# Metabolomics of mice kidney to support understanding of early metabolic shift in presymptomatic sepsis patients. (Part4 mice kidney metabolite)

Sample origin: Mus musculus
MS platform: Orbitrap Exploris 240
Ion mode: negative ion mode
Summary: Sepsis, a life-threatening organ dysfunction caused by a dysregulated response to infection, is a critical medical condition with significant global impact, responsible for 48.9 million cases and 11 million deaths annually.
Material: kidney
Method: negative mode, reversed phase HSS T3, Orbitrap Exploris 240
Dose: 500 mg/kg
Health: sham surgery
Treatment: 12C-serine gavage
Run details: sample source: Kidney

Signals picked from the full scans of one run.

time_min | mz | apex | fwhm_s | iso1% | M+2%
6.89 | 703.869 | 2.4e5 | 3 | 77 | -
6.89 | 521.299 | 1.3e5 | 3 | - | -
6.89 | 362.208 | 1.3e5 | 3 | - | -
6.89 | 189.077 | 1.2e5 | 3 | - | -
6.89 | 501.197 | 1.1e5 | 3 | - | -
6.89 | 898.502 | 7.1e4 | 3 | - | -
6.89 | 471.207 | 6.5e4 | 5 | - | -
6.89 | 456.283 | 5.9e4 | 7 | - | -
6.90 | 330.204 | 3.4e5 | 5 | 14 | -
6.90 | 357.128 | 2.0e5 | 3 | - | -
6.90 | 243.135 | 1.9e5 | 4 | - | -
6.90 | 722.344 | 1.2e5 | 3 | 85 | -
6.90 | 198.114 | 1.1e5 | 3 | - | -
6.90 | 856.935 | 1.1e5 | 3 | 79 | -
6.90 | 883.427 | 9.4e4 | 3 | 93 | -
6.90 | 387.204 | 8.2e4 | 3 | - | -
6.90 | 444.196 | 8.0e4 | 5 | - | -
6.90 | 347.135 | 7.7e4 | 5 | - | -
6.90 | 279.112 | 7.0e4 | 3 | - | -
6.92 | 516.286 | 3.7e5 | 3 | 24 | -
6.92 | 556.274 | 2.7e5 | 3 | 58 | -
6.92 | 564.317 | 2.7e5 | 3 | 27 | 35
6.92 | 528.341 | 2.5e5 | 3 | 21 | -
6.92 | 642.333 | 2.5e5 | 3 | - | -
6.92 | 454.267 | 2.4e5 | 3 | 23 | -
6.92 | 591.336 | 1.3e5 | 2 | - | -
6.92 | 574.346 | 1.1e5 | 3 | - | -
6.92 | 628.405 | 1.1e5 | 3 | - | -
6.92 | 456.063 | 9.4e4 | 3 | - | -
6.93 | 650.814 | 2.5e5 | 3 | 51 | -
6.93 | 626.352 | 1.8e5 | 3 | - | -
6.93 | 206.082 | 1.8e5 | 3 | - | -
6.93 | 372.214 | 1.7e5 | 6 | - | -
6.93 | 740.346 | 1.5e5 | 3 | 42 | -
6.93 | 174.056 | 1.0e5 | 3 | - | -
6.93 | 392.183 | 9.0e4 | 3 | - | -
6.93 | 115.076 | 8.1e4 | 3 | - | -
6.93 | 648.292 | 7.4e4 | 3 | - | -
6.93 | 658.321 | 7.1e4 | 3 | - | -
6.93 | 726.308 | 6.7e4 | 4 | - | -
6.93 | 675.311 | 6.5e4 | 3 | - | -
6.94 | 358.198 | 3.1e5 | 4 | 15 | 47
6.94 | 405.214 | 1.8e5 | 4 | 20 | -
6.94 | 430.160 | 1.4e5 | 3 | - | -
6.94 | 762.384 | 1.2e5 | 3 | 41 | -
6.94 | 744.361 | 9.1e4 | 3 | 55 | -
6.94 | 529.249 | 8.6e4 | 3 | - | -
6.94 | 462.186 | 7.5e4 | 3 | - | -
6.95 | 683.844 | 2.5e5 | 3 | 65 | -
6.95 | 433.246 | 2.4e5 | 3 | - | -
6.95 | 201.113 | 2.2e5 | 3 | - | -
6.95 | 274.166 | 2.0e5 | 3 | - | -
6.95 | 747.354 | 1.6e5 | 3 | 43 | -
6.95 | 406.198 | 1.6e5 | 3 | - | -
6.95 | 712.348 | 1.2e5 | 3 | 81 | -
6.95 | 333.178 | 9.4e4 | 3 | - | -
6.95 | 547.238 | 9.2e4 | 3 | - | -
6.95 | 306.159 | 8.0e4 | 3 | - | -
6.95 | 270.182 | 7.5e4 | 3 | - | -
6.95 | 527.320 | 4.6e4 | 3 | - | -
6.95 | 789.384 | 4.5e4 | 4 | - | -
6.96 | 653.800 | 2.3e5 | 3 | 70 | -
6.96 | 384.175 | 1.7e5 | 3 | - | -
6.96 | 839.422 | 1.4e5 | 3 | 96 | -
6.96 | 506.213 | 8.2e4 | 5 | - | -
6.96 | 827.881 | 5.4e4 | 3 | 80 | -
6.96 | 514.326 | 5.2e4 | 3 | - | -
6.96 | 225.161 | 5.2e4 | 3 | - | -
6.97 | 429.235 | 2.4e5 | 3 | - | -
6.97 | 349.150 | 1.8e5 | 3 | - | -
6.97 | 362.209 | 1.3e5 | 3 | - | -
6.97 | 616.310 | 1.2e5 | 3 | - | -
6.97 | 433.192 | 1.2e5 | 3 | - | -
6.97 | 492.196 | 1.1e5 | 3 | - | -
6.97 | 438.224 | 7.7e4 | 4 | - | -
6.97 | 660.337 | 6.6e4 | 3 | - | -
6.97 | 487.306 | 6.0e4 | 3 | - | -
6.97 | 497.335 | 5.6e4 | 3 | - | -
6.98 | 344.219 | 2.7e5 | 3 | 19 | -
6.98 | 476.273 | 2.6e5 | 3 | 26 | -
6.98 | 245.096 | 1.8e5 | 3 | - | -
6.98 | 242.140 | 1.5e5 | 3 | - | -
6.98 | 364.188 | 1.4e5 | 3 | 20 | 38
6.98 | 867.458 | 9.9e4 | 3 | - | -
6.98 | 549.218 | 9.5e4 | 3 | - | -
6.98 | 472.260 | 9.1e4 | 3 | 38 | -
6.98 | 458.212 | 9.0e4 | 5 | - | -
6.98 | 435.224 | 7.7e4 | 3 | - | -
6.98 | 717.411 | 5.6e4 | 3 | - | -
6.99 | 303.135 | 1.3e5 | 3 | - | -
6.99 | 199.043 | 9.1e4 | 3 | - | -
6.99 | 586.382 | 4.7e4 | 3 | - | -
7.00 | 752.335 | 2.7e5 | 3 | 84 | -
7.00 | 684.358 | 2.6e5 | 3 | 34 | -
7.00 | 378.217 | 2.0e5 | 3 | 14 | 28
7.00 | 334.177 | 1.8e5 | 4 | - | -
7.00 | 127.076 | 1.6e5 | 3 | - | -
7.00 | 318.192 | 1.3e5 | 3 | - | -
7.00 | 405.235 | 1.2e5 | 3 | - | -
7.00 | 399.261 | 1.2e5 | 3 | - | -
